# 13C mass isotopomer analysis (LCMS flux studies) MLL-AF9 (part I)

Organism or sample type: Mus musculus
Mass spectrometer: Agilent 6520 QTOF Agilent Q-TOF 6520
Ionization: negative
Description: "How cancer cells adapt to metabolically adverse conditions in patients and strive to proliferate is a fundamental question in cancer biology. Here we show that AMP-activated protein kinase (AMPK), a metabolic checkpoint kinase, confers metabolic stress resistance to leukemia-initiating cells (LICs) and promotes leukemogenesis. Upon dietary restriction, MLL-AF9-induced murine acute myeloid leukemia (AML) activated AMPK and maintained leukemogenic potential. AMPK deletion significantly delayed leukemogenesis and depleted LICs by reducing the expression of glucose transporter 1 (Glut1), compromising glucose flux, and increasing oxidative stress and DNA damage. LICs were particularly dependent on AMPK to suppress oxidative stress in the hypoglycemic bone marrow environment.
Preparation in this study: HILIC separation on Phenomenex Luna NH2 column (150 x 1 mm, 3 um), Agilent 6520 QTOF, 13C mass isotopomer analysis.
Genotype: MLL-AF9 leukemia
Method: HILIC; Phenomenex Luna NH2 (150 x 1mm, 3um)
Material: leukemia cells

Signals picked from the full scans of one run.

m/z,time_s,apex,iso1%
390.129,1141,1.3e3,-
345.087,1142,3.2e3,-
374.144,1142,1.3e3,-
235.179,1142,1.2e3,-
517.269,1144,1.7e3,-
317.093,1144,1.3e3,-
422.107,1145,1.5e3,-
108.901,1145,1.5e3,-
382.549,1146,1.5e3,-
330.603,1146,1.3e3,-
371.536,1147,3.6e3,26
782.036,1147,3.4e3,29
331.103,1148,3.0e3,-
529.286,1148,2.5e3,-
514.293,1148,1.2e3,-
388.130,1149,2.6e3,-
110.898,1149,2.4e3,-
119.031,1149,1.4e3,-
431.177,1149,1.2e3,-
502.256,1150,1.4e3,-
276.047,1150,1.4e3,-
401.196,1150,1.3e3,-
515.282,1151,2.8e3,-
489.274,1151,2.5e3,-
501.264,1151,2.2e3,-
112.896,1152,1.7e3,-
379.907,1153,1.6e3,-
255.234,1154,2.1e3,-
488.271,1155,1.8e3,-
283.263,1156,1.7e3,-
261.055,1157,1.4e3,-
327.034,1157,1.2e3,-
515.283,1161,2.6e3,-
472.249,1161,2.4e3,40
501.264,1162,2.0e3,-
235.180,1164,1.3e3,-
277.931,1164,1.2e3,-
444.238,1165,2.1e3,-
499.278,1165,1.4e3,-
173.957,1166,1.8e3,-
470.255,1167,4.3e3,-
261.055,1167,1.6e3,-
390.129,1168,1.4e3,-
330.077,1170,1.4e3,-
317.096,1170,1.4e3,-
382.547,1170,1.2e3,-
358.155,1171,1.6e3,-
192.956,1172,1.8e3,-
333.913,1173,1.2e3,-
670.222,1174,2.2e3,-
119.035,1175,2.9e3,-
174.987,1175,1.4e3,-
559.937,1176,2.7e3,-
174.952,1179,2.0e3,-
255.233,1180,2.0e3,-
513.295,1183,2.8e3,-
488.265,1187,1.3e3,-
331.101,1189,2.2e3,-
115.077,1195,1.4e3,-
488.274,1200,1.4e3,-
317.096,1203,1.3e3,-
1006.280,1205,1.3e3,-
255.232,1206,2.3e3,26
329.094,1209,1.7e3,-
192.957,1210,1.7e3,-
275.933,1210,1.6e3,-
248.044,1211,1.2e3,-
347.089,1212,1.5e3,-
261.057,1213,1.5e3,-
330.079,1215,1.5e3,-
499.278,1215,1.3e3,-
473.252,1215,1.2e3,-
335.901,1219,1.2e3,-
276.047,1221,1.3e3,-
234.922,1222,1.4e3,-
261.054,1223,1.5e3,-
347.091,1224,1.4e3,-
488.269,1225,1.3e3,-
331.099,1227,2.1e3,-
214.913,1227,2.0e3,-
277.930,1227,1.4e3,-
529.287,1228,1.7e3,-
423.094,1231,1.4e3,-
248.044,1231,1.2e3,-
329.094,1235,1.5e3,-
261.056,1239,1.4e3,-
331.100,1240,2.2e3,-
337.897,1240,1.6e3,-
173.956,1241,2.2e3,-
234.924,1242,1.5e3,-
286.911,1244,1.4e3,-
329.093,1245,1.8e3,-
249.038,1247,2.9e3,-
199.804,1247,1.3e3,-
503.273,1248,2.4e3,-
331.097,1248,1.7e3,-
488.275,1249,1.2e3,-
307.078,1251,1.7e3,-
381.906,1251,1.3e3,-
390.129,1257,1.3e3,-
160.841,1258,3.2e3,-
174.956,1259,2.2e3,-
286.911,1260,1.5e3,-
278.929,1260,1.3e3,-
337.895,1261,1.3e3,-
304.062,1262,1.3e3,-
197.805,1263,1.6e3,-
234.923,1265,1.7e3,-
388.130,1269,1.8e3,-
210.932,1271,3.2e3,-
115.076,1271,1.6e3,-
249.036,1272,2.4e3,-
672.221,1272,1.9e3,-
318.887,1272,1.6e3,-
207.068,1273,1.8e3,-
488.278,1276,1.3e3,-
274.051,1277,1.6e3,-
233.924,1278,1.6e3,-
275.934,1280,1.8e3,-
307.080,1282,1.5e3,-
234.922,1286,1.9e3,-
207.068,1289,2.2e3,-
381.905,1290,2.2e3,-
286.912,1290,1.6e3,-
347.089,1290,1.2e3,-
198.953,1294,2.8e3,-
325.029,1295,1.2e3,-
997.011,1296,1.5e3,-
174.986,1296,1.4e3,-
313.908,1299,3.3e3,-
277.931,1299,1.9e3,-
148.863,1300,2.1e3,-
333.915,1300,1.5e3,-
234.926,1301,1.6e3,-
277.933,1301,1.4e3,-
307.078,1304,1.5e3,-
489.271,1306,1.5e3,-
234.922,1308,2.0e3,-
329.092,1311,1.4e3,-
174.985,1313,1.5e3,-
274.054,1314,1.3e3,-
436.889,1314,1.3e3,-
275.934,1315,2.1e3,-
234.925,1319,1.9e3,-
136.936,1320,3.7e3,-
192.957,1320,1.7e3,-
174.990,1322,1.6e3,-
439.875,1324,2.0e3,-
489.273,1325,1.2e3,-
174.953,1326,2.6e3,-
345.091,1330,1.8e3,-
318.887,1331,2.2e3,-
396.863,1331,1.5e3,-
283.263,1337,1.8e3,-
957.969,1338,3.5e3,-
484.878,1341,1.7e3,-
379.908,1346,3.0e3,-
277.931,1346,1.4e3,-
337.897,1348,2.3e3,-
278.929,1348,1.4e3,-
174.985,1348,1.4e3,-
263.004,1350,1.4e3,-
382.902,1350,1.3e3,-
195.032,1353,1.3e3,-
379.908,1354,2.7e3,-
956.975,1354,2.5e3,-
286.911,1356,2.2e3,-
362.894,1363,1.9e3,-
434.892,1364,2.4e3,-
487.279,1366,1.7e3,-
331.918,1368,4.5e3,-
148.863,1370,2.1e3,-
329.092,1371,1.2e3,-
329.921,1372,3.9e3,-
805.984,1374,3.4e3,16
997.014,1374,1.9e3,-
192.957,1375,1.6e3,-
233.924,1376,2.3e3,-
441.871,1378,1.8e3,-
134.894,1380,1.4e3,-
286.911,1384,2.4e3,-
155.946,1384,1.6e3,-
174.953,1385,3.0e3,-
248.973,1385,1.7e3,-
442.869,1385,1.4e3,-
174.984,1385,1.3e3,-
314.905,1391,5.5e3,-
263.002,1393,1.3e3,-
544.845,1396,1.3e3,-
286.913,1397,2.5e3,-
248.971,1400,2.0e3,-
196.903,1402,2.2e3,-
288.909,1404,1.3e3,-
440.871,1406,4.8e3,-
249.035,1408,1.4e3,-
278.929,1410,1.3e3,-
195.030,1411,1.4e3,-
635.249,1415,1.2e3,-
618.231,1417,1.5e3,-
277.931,1418,1.6e3,-
